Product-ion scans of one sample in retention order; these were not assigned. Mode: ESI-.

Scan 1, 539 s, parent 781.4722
96.9598;11
255.2336;15
303.2340;6
391.2257;24
409.2378;11
439.2260;6
525.2394;22
553.2718;26
554.2722;6
695.4682;42
696.4704;21
697.4755;8
781.4711;1000

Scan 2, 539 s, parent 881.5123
152.9953;79
241.0119;163
255.2331;63
283.2436;50
327.2330;89
331.2646;144
391.2262;148
417.2420;53
463.2271;69
467.2579;339
468.2615;92
485.2686;118
553.2795;143
579.2962;63
795.4997;582
796.5026;323
797.5059;95
881.5134;1000

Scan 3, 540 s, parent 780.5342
255.2339;14
391.2264;25
392.2305;6
409.2369;12
525.2411;8
553.2695;10
695.4686;40
696.4718;22
780.5326;1000

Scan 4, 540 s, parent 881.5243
152.9955;103
241.0122;227
303.2337;87
327.2329;88
331.2650;177
391.2265;128
417.2415;151
463.2267;77
467.2579;405
468.2613;109
485.2684;141
553.2801;119
579.2955;155
795.4996;689
796.5031;387
797.5063;103
881.5139;1000
881.5310;942

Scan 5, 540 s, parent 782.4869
96.9591;9
255.2328;22
391.2260;35
409.2366;14
525.2385;23
553.2707;18
554.2745;8
695.4672;48
696.4706;23
782.4789;1000

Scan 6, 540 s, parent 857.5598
152.9956;80
223.0011;103
241.0121;339
255.2332;233
256.2367;44
297.0384;73
303.2335;264
304.2366;59
391.2267;390
392.2297;99
409.2377;33
439.2259;55
553.2802;386
554.2830;126
555.2859;30
571.2910;85
601.2806;71
857.5648;1000

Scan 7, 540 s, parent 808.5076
152.9953;6
255.2337;7
281.2482;6
391.2264;9
392.2298;7
417.2406;8
720.4714;24
721.4782;24
722.4818;9
808.5018;1000

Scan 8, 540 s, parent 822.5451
821.5323;29
822.5436;1000
822.6913;18

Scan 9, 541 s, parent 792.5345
152.9957;9
255.2336;20
283.2440;18
327.2335;30
328.2364;7
331.2644;12
467.2584;14
485.2696;7
792.5330;1000

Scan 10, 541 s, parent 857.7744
152.9956;215
223.0014;232
241.0121;910
242.0153;73
255.2333;625
256.2361;95
297.0382;172
303.2333;709
304.2368;152
391.2265;1000
392.2299;260
409.2370;82
439.2264;141
553.2797;991
554.2835;319
571.2904;206
601.2803;189
857.7767;232

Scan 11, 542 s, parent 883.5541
152.9954;119
223.0010;96
241.0117;433
281.2488;293
303.2332;260
331.2646;110
417.2422;459
418.2454;121
467.2579;165
468.2615;88
579.2953;452
580.2991;151
597.3067;86
601.2801;92
795.5000;220
796.5030;246
797.5068;84
883.5552;1000

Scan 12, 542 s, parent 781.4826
152.9953;5
255.2329;11
391.2254;20
409.2365;10
553.2703;6
695.4677;34
696.4692;15
697.4793;9
781.4807;1000

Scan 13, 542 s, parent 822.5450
821.5324;16
822.4328;5
822.5438;1000
822.6618;38
822.9275;11

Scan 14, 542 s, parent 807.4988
152.9953;16
255.2328;13
281.2487;23
303.2337;11
391.2262;19
392.2292;7
409.2376;7
417.2417;40
418.2460;11
435.2523;18
436.2568;6
439.2250;9
719.4677;23
720.4710;17
721.4835;78
722.4870;36
723.4902;10
807.4966;1000

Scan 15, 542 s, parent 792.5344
255.2333;17
283.2433;13
327.2329;27
328.2367;7
331.2653;11
467.2577;15
485.2688;8
792.5329;1000

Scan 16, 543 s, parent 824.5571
241.0112;14
241.2172;7
288.2924;6
377.2105;16
539.2640;16
824.5543;1000

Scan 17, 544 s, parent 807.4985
152.9952;19
255.2332;10
281.2487;44
282.2526;9
303.2334;18
391.2265;14
417.2419;74
418.2455;17
419.2516;6
435.2525;30
436.2550;6
439.2273;15
719.4683;14
720.4700;10
721.4834;131
722.4872;67
723.4922;18
807.4967;1000

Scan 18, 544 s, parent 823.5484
96.9596;1000
568.2834;577

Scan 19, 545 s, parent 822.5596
96.9597;30
540.2847;11
568.2792;12
822.5581;1000

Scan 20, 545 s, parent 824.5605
96.9598;10
241.0114;9
377.2106;10
539.2635;11
824.5572;1000

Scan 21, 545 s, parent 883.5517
152.9955;113
223.0012;111
241.0119;454
281.2487;321
297.0384;67
303.2334;314
304.2373;73
417.2421;507
418.2459;129
439.2264;66
467.2580;78
579.2957;489
580.2985;161
597.3067;93
601.2802;93
795.4987;100
796.5032;111
883.5555;1000

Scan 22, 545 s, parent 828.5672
152.9952;21
241.0121;36
241.2175;26
281.2486;33
288.2929;18
297.0378;8
327.2332;13
377.2097;42
378.2125;8
417.2418;76
424.2871;8
435.2524;27
463.2268;14
539.2631;38
540.2668;13
586.3389;8
745.4839;179
828.5652;1000

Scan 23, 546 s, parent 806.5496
152.9956;20
255.2325;8
281.2489;48
282.2525;8
303.2334;18
391.2267;13
417.2421;93
418.2455;19
435.2533;41
436.2544;8
439.2265;17
719.4671;14
720.4689;6
721.4827;163
721.6472;5
722.4866;78
723.4908;19
806.5481;1000

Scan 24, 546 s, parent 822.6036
96.9597;64
241.0027;18
522.2761;16
540.2889;23
568.2818;39
819.9870;13
820.2292;19
820.7759;16
821.0389;13
822.6142;1000

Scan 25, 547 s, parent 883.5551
152.9955;57
223.0014;51
241.0121;246
281.2486;168
297.0378;34
303.2332;159
304.2369;34
417.2417;300
418.2449;74
439.2258;37
467.2591;32
579.2956;271
580.2984;95
597.3060;51
601.2793;45
795.4991;44
796.5029;49
883.5544;1000

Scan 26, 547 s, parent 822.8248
96.9600;35
241.0021;7
522.2769;8
540.2858;9
568.2820;17
820.3858;6
820.8627;7
821.0038;6
821.0766;6
822.8282;1000

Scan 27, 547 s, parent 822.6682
96.9599;55
241.0026;14
522.2763;14
540.2866;20
568.2821;28
820.4829;9
822.6725;1000

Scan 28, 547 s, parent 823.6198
96.9597;84
241.0025;20
522.2750;18
540.2869;24
568.2825;33
823.6176;1000

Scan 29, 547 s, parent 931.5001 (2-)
290.0885;281
291.0916;37
493.1696;22
581.1849;296
582.1887;80
583.1905;18
916.6758;102
917.6801;62
918.6791;21
922.9882;11
931.4978;1000
933.0016;342
933.5041;125
933.6583;21
934.0048;38
934.5120;12
934.6660;13
1053.7220;17

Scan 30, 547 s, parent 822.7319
96.9596;49
241.0026;12
522.2766;11
540.2851;12
568.2838;26
820.5856;10
820.8513;9
821.1138;7
821.1867;8
822.7296;1000

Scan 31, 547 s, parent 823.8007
96.9598;103
568.2819;45
823.7932;1000

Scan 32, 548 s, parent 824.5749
96.9597;1000
822.5443;831

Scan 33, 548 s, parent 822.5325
96.9597;52
241.0028;12
522.2751;9
540.2878;14
568.2816;25
819.7582;8
820.0827;9
820.3535;10
820.8679;11
820.9820;9
822.5209;927
822.5429;1000

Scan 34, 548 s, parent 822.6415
96.9599;72
241.0031;21
522.2781;16
540.2859;23
568.2822;43
819.8868;14
820.7576;20
820.9120;21
822.6447;1000

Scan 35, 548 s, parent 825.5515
96.9596;1000
241.0103;795
377.2103;698
539.2654;652

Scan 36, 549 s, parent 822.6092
96.9598;55
241.0026;16
522.2774;11
540.2872;17
568.2813;29
820.7949;12
820.9255;11
820.9941;10
821.0677;9
822.6105;1000

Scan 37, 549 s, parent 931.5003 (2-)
290.0884;254
291.0913;33
493.1678;19
581.1850;256
582.1889;77
583.1905;19
916.6759;84
917.6802;52
918.6821;18
922.4929;10
931.4980;1000
933.0014;338
933.1888;18
933.5036;118
934.0052;38
934.5079;15
934.6645;10
1053.7216;15

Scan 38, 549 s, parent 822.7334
96.9598;28
241.0035;9
522.2765;7
540.2883;9
568.2809;16
820.6079;6
821.0134;6
822.7443;1000

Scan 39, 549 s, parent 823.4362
96.9597;254
241.0036;62
522.2760;61
540.2869;70
568.2820;121
821.9082;55
823.4337;1000

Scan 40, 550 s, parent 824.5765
96.9597;44
822.5433;28
824.5866;1000

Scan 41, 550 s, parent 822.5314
96.9598;44
241.0024;15
522.2750;13
540.2875;15
568.2813;26
820.0549;9
820.1295;10
820.2743;10
820.5338;10
820.8761;13
821.0131;13
822.5209;915
822.5430;1000

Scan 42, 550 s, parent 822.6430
96.9596;64
241.0027;22
522.2759;16
540.2878;21
568.2817;39
820.4218;16
820.4851;15
820.7999;12
821.0058;15
821.1056;15
822.6446;1000

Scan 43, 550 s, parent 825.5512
96.9597;1000
98.9551;621
241.0111;447
570.2831;433

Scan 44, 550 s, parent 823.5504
96.9596;1000
241.0028;243
540.2859;270
568.2827;399

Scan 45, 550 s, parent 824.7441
96.9595;1000

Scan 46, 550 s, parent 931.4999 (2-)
87.0084;9
290.0883;219
291.0917;35
493.1691;12
581.1850;153
582.1885;45
583.1909;13
916.6767;59
917.6797;38
918.6835;14
922.4936;8
931.4984;1000
933.0022;365
933.1819;9
933.5046;121
934.0050;45
934.5100;13
1053.7230;10

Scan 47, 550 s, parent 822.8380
96.9597;54
241.0028;15
522.2759;11
540.2856;15
568.2821;26
820.9199;11
821.1519;10
822.8265;1000

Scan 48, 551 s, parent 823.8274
96.9597;102
568.2829;38
823.8302;1000

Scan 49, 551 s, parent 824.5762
96.9597;38
822.5431;27
824.5867;1000

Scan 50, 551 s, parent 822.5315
96.9597;43
241.0028;12
540.2871;13
568.2831;29
820.4537;10
820.7859;12
820.9252;11
822.5211;910
822.5425;1000

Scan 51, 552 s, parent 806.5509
241.0116;256
281.2480;286
391.2261;252
417.2430;466
721.4838;1000
722.4875;336

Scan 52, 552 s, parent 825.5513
96.9596;1000

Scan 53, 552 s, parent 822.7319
96.9598;46
241.0031;11
522.2761;12
540.2858;14
568.2821;26
820.4315;8
820.9018;9
821.1324;7
821.2134;15
822.7295;1000

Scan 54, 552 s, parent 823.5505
96.9598;1000
241.0027;286
540.2857;279
568.2819;435

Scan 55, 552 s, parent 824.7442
96.9596;1000

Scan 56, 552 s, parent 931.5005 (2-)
290.0884;233
291.0917;31
493.1688;9
581.1856;86
582.1906;23
916.6764;36
917.6783;23
931.4983;1000
933.0019;420
933.2170;10
933.5041;154
933.6503;9
934.0057;41
934.5045;16

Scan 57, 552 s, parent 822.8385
96.9599;35
241.0034;9
522.2758;8
540.2867;12
568.2833;19
821.1801;9
822.8286;1000

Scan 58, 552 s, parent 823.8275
96.9597;1000
568.2823;350

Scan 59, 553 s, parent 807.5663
96.9596;1000
241.0100;396
255.2329;421
391.2260;467
553.2794;416

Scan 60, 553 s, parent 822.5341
96.9597;18
540.2882;7
568.2812;11
822.5383;1000

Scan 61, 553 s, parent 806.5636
96.9596;45
241.0102;34
255.2334;24
391.2261;28
553.2803;21
806.5616;1000

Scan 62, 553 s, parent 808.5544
96.9596;17
241.0118;13
391.2261;15
553.2796;14
808.5605;1000

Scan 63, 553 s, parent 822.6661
96.9598;1000
568.2803;491

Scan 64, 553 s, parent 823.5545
96.9595;1000
241.0020;238
522.2751;226
540.2872;278
568.2815;470

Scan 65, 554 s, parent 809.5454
241.0120;12
255.2330;12
391.2265;15
553.2795;14
809.5448;1000

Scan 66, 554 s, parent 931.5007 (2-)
290.0881;187
291.0913;24
581.1843;50
582.1887;14
916.6765;23
917.6808;13
931.4981;1000
933.0024;391
933.2181;10
933.2884;9
933.3610;10
933.5024;147
933.6485;9
934.0053;43
934.5089;14
935.0074;8

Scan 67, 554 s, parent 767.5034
766.4924;7
767.5013;1000
767.6438;16
767.7741;7
767.8796;6

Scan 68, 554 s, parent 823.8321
96.9597;1000
540.2872;314
568.2814;355

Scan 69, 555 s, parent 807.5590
96.9596;1000
241.0084;407
255.2329;227
391.2265;285
553.2807;279
805.9535;172
806.0248;168

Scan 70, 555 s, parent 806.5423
96.9596;69
241.0084;38
255.2335;28
391.2256;26
553.2805;33
804.1973;13
804.2895;17
804.8754;18
806.5542;1000

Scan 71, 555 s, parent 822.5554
96.9596;31
568.2828;14
822.5588;1000

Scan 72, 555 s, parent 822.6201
96.9599;20
241.0027;6
540.2886;5
568.2809;7
822.6221;1000

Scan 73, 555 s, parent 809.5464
96.9599;8
241.0117;17
255.2327;16
391.2263;17
553.2792;17
809.5452;1000

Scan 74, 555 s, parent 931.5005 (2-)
290.0885;184
291.0917;24
581.1844;29
916.6764;15
931.4979;1000
933.0031;409
933.1836;12
933.5038;142
934.0058;48
934.5084;18
935.0077;11
